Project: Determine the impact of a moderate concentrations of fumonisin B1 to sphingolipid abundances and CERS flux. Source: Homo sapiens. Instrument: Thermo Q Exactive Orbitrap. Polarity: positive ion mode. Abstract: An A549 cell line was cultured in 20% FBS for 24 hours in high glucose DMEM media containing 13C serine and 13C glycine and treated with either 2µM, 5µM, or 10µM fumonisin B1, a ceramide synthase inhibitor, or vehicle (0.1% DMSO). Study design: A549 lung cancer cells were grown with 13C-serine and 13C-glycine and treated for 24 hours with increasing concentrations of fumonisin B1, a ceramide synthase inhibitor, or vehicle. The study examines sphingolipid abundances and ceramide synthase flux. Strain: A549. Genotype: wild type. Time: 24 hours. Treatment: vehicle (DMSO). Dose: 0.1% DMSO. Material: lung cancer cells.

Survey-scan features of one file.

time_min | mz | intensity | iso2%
13.59 | 824.651 | 5.6e5 | -
13.59 | 727.701 | 2.9e5 | -
13.59 | 714.604 | 2.9e5 | -
13.59 | 898.651 | 2.4e5 | -
13.59 | 916.741 | 1.5e5 | -
13.60 | 853.657 | 8.5e5 | -
13.60 | 855.663 | 7.6e5 | -
13.60 | 636.620 | 4.7e5 | -
13.60 | 839.188 | 3.6e5 | -
13.60 | 845.711 | 3.6e5 | -
13.60 | 1654.385 | 1.9e5 | -
13.60 | 1277.019 | 1.8e5 | -
13.60 | 645.655 | 1.7e5 | -
13.61 | 1632.402 | 4.0e5 | 79
13.61 | 1246.034 | 2.3e5 | -
13.61 | 1615.466 | 2.2e5 | -
13.61 | 838.184 | 2.0e5 | -
13.61 | 1630.394 | 1.7e5 | -
13.61 | 1248.040 | 1.6e5 | -
13.62 | 882.696 | 3.5e5 | -
13.62 | 825.701 | 3.4e5 | -
13.62 | 899.646 | 2.0e5 | -
13.62 | 854.660 | 5.1e5 | -
13.62 | 634.614 | 4.6e5 | -
13.62 | 730.649 | 4.4e5 | -
13.62 | 847.718 | 3.4e5 | -
13.62 | 652.625 | 2.8e5 | -
13.62 | 1276.015 | 2.6e5 | -
13.62 | 1609.509 | 1.9e5 | -
13.63 | 725.694 | 1.8e6 | -
13.63 | 897.649 | 5.6e5 | -
13.63 | 792.702 | 4.9e5 | -
13.63 | 807.673 | 3.9e5 | -
13.63 | 924.668 | 3.5e5 | -
13.63 | 922.661 | 3.0e5 | -
13.63 | 864.688 | 2.5e5 | -
13.63 | 866.696 | 2.1e5 | -
13.63 | 830.604 | 1.9e5 | -
13.63 | 1614.465 | 1.8e5 | -
13.63 | 792.782 | 1.5e5 | -
